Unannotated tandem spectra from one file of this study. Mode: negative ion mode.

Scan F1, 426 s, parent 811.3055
147.033 (99), 175.027 (941), 202.079 (104), 465.139 (273), 520.194 (387), 653.174 (161), 696.229 (999), 697.232 (99), 765.300 (346)

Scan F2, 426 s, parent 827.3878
825.376 (999), 827.387 (262)

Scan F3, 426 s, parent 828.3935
175.027 (191), 176.035 (270), 202.079 (159), 499.196 (138), 583.281 (392), 689.248 (134), 690.251 (349), 758.320 (154), 759.322 (961), 828.393 (999)

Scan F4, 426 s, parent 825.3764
190.051 (50), 399.074 (66), 456.148 (77), 468.146 (191), 510.195 (53), 511.201 (306), 669.226 (97), 687.236 (999), 688.239 (102), 756.307 (363)

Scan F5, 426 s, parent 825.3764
202.079 (84), 456.148 (53), 468.145 (121), 511.201 (223), 669.225 (83), 687.235 (999), 688.239 (97), 756.305 (374), 825.366 (61)

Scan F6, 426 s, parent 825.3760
279.233 (366), 468.144 (91), 511.199 (157), 669.224 (342), 687.234 (999), 688.238 (107), 756.305 (903), 757.307 (98), 766.539 (372), 825.372 (602)

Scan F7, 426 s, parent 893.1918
202.079 (101), 687.136 (96), 707.143 (143), 727.149 (103), 893.191 (999)

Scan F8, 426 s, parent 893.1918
707.143 (130), 727.149 (99), 893.191 (999)

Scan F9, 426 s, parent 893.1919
687.135 (99), 707.141 (129), 727.148 (113), 893.190 (999)

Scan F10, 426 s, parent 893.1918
893.192 (999)

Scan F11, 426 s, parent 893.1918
687.137 (104), 707.143 (147), 727.148 (105), 893.191 (999)

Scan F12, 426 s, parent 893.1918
707.142 (124), 893.192 (999)

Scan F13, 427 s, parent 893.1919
707.143 (139), 893.191 (999)

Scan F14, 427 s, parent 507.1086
507.109 (999)

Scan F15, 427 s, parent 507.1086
56.346 (50), 202.079 (33), 479.114 (153), 507.109 (999)

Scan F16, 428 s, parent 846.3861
175.028 (999), 175.077 (85), 176.036 (893), 202.079 (77), 244.098 (118), 310.073 (132), 352.119 (257), 353.127 (822), 422.198 (453), 664.256 (84)

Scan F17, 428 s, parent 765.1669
202.079 (203), 765.167 (999)

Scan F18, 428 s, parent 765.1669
85.020 (50), 202.079 (140), 619.130 (53), 745.160 (57), 765.166 (999)

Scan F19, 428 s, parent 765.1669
202.079 (275), 765.167 (999)

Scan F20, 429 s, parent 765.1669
202.079 (203), 255.233 (139), 329.234 (121), 765.167 (999)

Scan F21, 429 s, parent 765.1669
202.079 (151), 745.162 (57), 765.167 (999)

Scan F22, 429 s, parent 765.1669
202.079 (252), 255.233 (204), 329.234 (191), 765.167 (999)

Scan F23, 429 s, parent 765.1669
765.167 (999)

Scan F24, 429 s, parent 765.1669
85.020 (51), 202.079 (64), 619.130 (37), 745.158 (45), 765.165 (999)

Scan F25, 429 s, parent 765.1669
202.079 (204), 765.167 (999)

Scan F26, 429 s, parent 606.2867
606.287 (999)

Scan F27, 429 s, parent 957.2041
751.150 (129), 771.156 (123), 957.205 (999)

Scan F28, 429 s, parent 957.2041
751.150 (118), 771.156 (137), 957.205 (999)

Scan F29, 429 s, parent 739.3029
739.303 (999)

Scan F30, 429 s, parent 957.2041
172.991 (93), 751.149 (122), 771.155 (132), 957.204 (999)

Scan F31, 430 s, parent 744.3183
744.318 (999)

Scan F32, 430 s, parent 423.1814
423.181 (999)

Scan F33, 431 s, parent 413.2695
413.270 (999)

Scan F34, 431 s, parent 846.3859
846.386 (999)

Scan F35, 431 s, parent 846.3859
148.041 (72), 175.027 (999), 175.076 (86), 176.035 (840), 202.079 (121), 244.098 (108), 310.072 (123), 352.118 (208), 353.126 (820), 422.197 (373)

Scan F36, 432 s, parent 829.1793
92.065 (30), 202.079 (171), 279.233 (519), 280.236 (142), 281.249 (538), 282.252 (73), 768.554 (999), 769.558 (404), 809.171 (29), 829.180 (539)

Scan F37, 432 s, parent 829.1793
829.179 (999)

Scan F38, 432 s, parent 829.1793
92.065 (32), 168.043 (25), 202.079 (139), 279.233 (493), 280.236 (92), 281.249 (501), 282.252 (74), 768.554 (999), 769.558 (411), 829.179 (362)

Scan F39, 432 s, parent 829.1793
92.065 (24), 168.043 (25), 202.079 (102), 279.233 (462), 280.236 (102), 281.249 (484), 282.252 (62), 768.554 (999), 769.558 (400), 829.177 (52)

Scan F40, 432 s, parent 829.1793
92.065 (28), 168.043 (24), 202.079 (60), 279.233 (490), 280.236 (97), 281.248 (502), 282.252 (71), 768.554 (999), 769.558 (400), 829.177 (86)

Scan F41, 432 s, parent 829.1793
202.079 (136), 279.233 (203), 280.236 (173), 281.241 (101), 663.137 (51), 768.547 (444), 769.551 (93), 809.172 (52), 829.180 (999)

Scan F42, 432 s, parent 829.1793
279.233 (475), 280.236 (457), 281.241 (202), 768.546 (999), 769.550 (197), 829.179 (782)

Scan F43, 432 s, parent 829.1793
202.079 (138), 279.233 (420), 280.236 (399), 281.240 (190), 767.541 (85), 768.546 (866), 769.550 (187), 829.181 (999)

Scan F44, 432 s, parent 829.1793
202.079 (95), 279.233 (440), 280.236 (423), 281.241 (183), 767.543 (88), 768.547 (999), 769.551 (205), 829.179 (550)

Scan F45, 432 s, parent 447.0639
202.079 (33), 208.976 (40), 225.008 (999), 243.018 (29), 447.064 (31)

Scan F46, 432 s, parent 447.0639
447.064 (999)

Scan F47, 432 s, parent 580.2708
580.271 (999)

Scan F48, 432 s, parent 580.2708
399.074 (280), 456.145 (257), 468.145 (572), 511.200 (999), 580.271 (776)

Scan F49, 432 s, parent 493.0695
202.079 (57), 225.008 (999), 243.018 (50), 447.064 (251)

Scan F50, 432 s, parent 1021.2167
202.079 (85), 795.156 (85), 815.161 (121), 835.168 (104), 1021.217 (999)

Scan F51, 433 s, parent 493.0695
493.070 (999)

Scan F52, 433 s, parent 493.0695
202.079 (78), 225.008 (999), 447.064 (222)

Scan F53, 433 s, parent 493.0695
202.079 (192), 225.008 (999), 447.064 (185)

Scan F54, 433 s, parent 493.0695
225.008 (999)

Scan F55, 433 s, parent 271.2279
202.079 (38), 225.223 (254), 271.228 (999)

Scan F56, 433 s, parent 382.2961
382.296 (999)

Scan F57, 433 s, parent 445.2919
445.292 (999)

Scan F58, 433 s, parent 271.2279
202.079 (32), 225.222 (267), 271.228 (999)

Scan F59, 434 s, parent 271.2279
271.228 (999)

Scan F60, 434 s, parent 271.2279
202.079 (51), 225.222 (260), 271.228 (999)

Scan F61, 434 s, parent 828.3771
825.376 (999), 826.380 (554), 828.376 (481)

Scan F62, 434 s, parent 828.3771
175.027 (243), 176.035 (365), 349.096 (214), 364.118 (450), 581.205 (692), 629.217 (192), 672.225 (999), 690.240 (494), 759.308 (808), 828.384 (245)

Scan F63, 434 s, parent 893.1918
202.079 (61), 893.192 (999)

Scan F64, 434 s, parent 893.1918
202.079 (112), 893.193 (999)

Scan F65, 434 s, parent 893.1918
893.192 (999)

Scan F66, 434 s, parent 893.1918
202.079 (126), 687.137 (48), 707.143 (51), 727.148 (44), 873.182 (49), 893.191 (999)

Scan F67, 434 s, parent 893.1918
202.079 (110), 893.191 (999)

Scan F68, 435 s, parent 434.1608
434.161 (999)

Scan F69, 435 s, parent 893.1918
202.079 (67), 667.131 (37), 707.143 (44), 727.148 (50), 873.185 (53), 893.192 (999)

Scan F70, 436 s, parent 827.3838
825.376 (999), 827.383 (182)

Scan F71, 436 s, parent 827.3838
176.035 (146), 512.208 (133), 581.202 (162), 672.226 (250), 688.239 (374), 689.243 (999), 690.239 (134), 758.316 (605), 759.308 (192), 827.390 (194)

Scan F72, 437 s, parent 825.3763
825.376 (999)

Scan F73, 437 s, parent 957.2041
957.204 (999)

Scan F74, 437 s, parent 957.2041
172.991 (186), 957.204 (999)

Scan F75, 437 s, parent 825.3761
279.233 (360), 468.145 (120), 511.200 (219), 580.271 (154), 669.225 (308), 687.235 (999), 688.239 (97), 756.306 (664), 766.539 (382), 825.375 (709)

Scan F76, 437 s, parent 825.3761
279.233 (447), 511.200 (130), 580.271 (81), 669.224 (349), 687.235 (999), 688.239 (110), 756.305 (805), 757.308 (96), 766.539 (474), 825.373 (604)

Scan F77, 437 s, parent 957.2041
106.358 (51), 202.079 (60), 937.197 (55), 957.204 (999)

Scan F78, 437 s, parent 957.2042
202.079 (126), 957.204 (999)

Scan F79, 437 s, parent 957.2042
957.203 (999)

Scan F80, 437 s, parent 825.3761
279.233 (238), 468.145 (131), 511.200 (241), 580.271 (187), 669.225 (296), 687.235 (999), 688.238 (113), 756.305 (479), 766.539 (277), 825.374 (695)

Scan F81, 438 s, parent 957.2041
202.079 (90), 731.143 (45), 751.147 (44), 771.154 (64), 791.159 (50), 937.197 (47), 957.203 (999)

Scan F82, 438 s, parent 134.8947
134.866 (150), 134.895 (999), 135.042 (25)

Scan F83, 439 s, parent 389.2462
389.246 (999)

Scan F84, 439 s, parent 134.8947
134.867 (95), 134.895 (999), 135.042 (23)

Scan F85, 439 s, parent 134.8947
134.866 (162), 134.895 (999), 135.042 (44)

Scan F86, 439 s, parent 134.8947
134.867 (90), 134.895 (999), 135.043 (11)

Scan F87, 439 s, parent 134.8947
134.866 (161), 134.895 (999), 135.042 (32)

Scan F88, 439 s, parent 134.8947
134.867 (92), 134.895 (999), 135.042 (13)

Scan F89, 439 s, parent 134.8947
134.867 (78), 134.895 (999), 135.042 (11)

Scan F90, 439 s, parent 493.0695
202.079 (312), 225.008 (999), 447.064 (314)

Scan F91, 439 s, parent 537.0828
537.083 (999)

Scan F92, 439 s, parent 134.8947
134.866 (113), 134.895 (999), 135.042 (22)

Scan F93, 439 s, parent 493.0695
134.895 (999), 135.895 (107), 136.892 (268), 493.070 (998)

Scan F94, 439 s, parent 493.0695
202.079 (243), 225.008 (999), 447.064 (309)

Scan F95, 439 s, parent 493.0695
202.079 (261), 225.008 (999), 447.064 (249)

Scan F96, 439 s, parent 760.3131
760.313 (999)

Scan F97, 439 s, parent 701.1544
701.155 (999)

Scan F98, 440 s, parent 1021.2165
1021.217 (999)

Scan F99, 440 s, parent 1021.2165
202.079 (89), 815.160 (74), 1021.217 (999)

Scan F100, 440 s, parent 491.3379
491.338 (999)

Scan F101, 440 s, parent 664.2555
664.255 (999)

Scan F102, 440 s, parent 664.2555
203.071 (633), 240.066 (474), 309.113 (391), 578.181 (390), 595.219 (429), 664.254 (999)

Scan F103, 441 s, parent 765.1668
202.079 (210), 765.166 (999)

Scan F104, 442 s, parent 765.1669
202.079 (176), 765.167 (999)

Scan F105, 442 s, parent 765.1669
765.167 (999)

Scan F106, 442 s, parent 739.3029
739.303 (999)

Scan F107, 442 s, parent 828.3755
825.376 (550), 826.380 (330), 828.375 (999)

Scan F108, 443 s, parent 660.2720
660.272 (999)

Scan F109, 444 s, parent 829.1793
829.179 (999)

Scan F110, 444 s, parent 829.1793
92.065 (27), 202.079 (99), 224.069 (21), 279.233 (511), 280.236 (96), 281.248 (487), 282.252 (72), 768.554 (999), 769.557 (430), 829.181 (85)

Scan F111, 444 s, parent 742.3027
739.302 (52), 740.306 (33), 742.303 (999)

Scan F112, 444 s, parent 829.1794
175.027 (68), 279.233 (486), 280.236 (474), 281.241 (207), 352.119 (95), 759.305 (71), 767.545 (91), 768.547 (999), 769.551 (218), 829.179 (402)

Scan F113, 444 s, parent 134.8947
134.895 (999)

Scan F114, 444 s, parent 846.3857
846.386 (999)

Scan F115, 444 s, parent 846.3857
175.027 (999), 176.035 (827), 300.052 (129), 352.119 (143), 353.127 (649), 369.121 (197), 422.197 (198), 438.192 (184), 777.314 (208), 846.384 (181)

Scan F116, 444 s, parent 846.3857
175.028 (999), 176.036 (830), 352.119 (185), 353.127 (724), 422.197 (287), 664.256 (95)

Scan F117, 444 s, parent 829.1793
202.079 (107), 279.233 (495), 280.236 (396), 281.245 (304), 352.119 (102), 768.548 (999), 769.554 (285), 829.179 (681)

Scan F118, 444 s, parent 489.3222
489.322 (999)
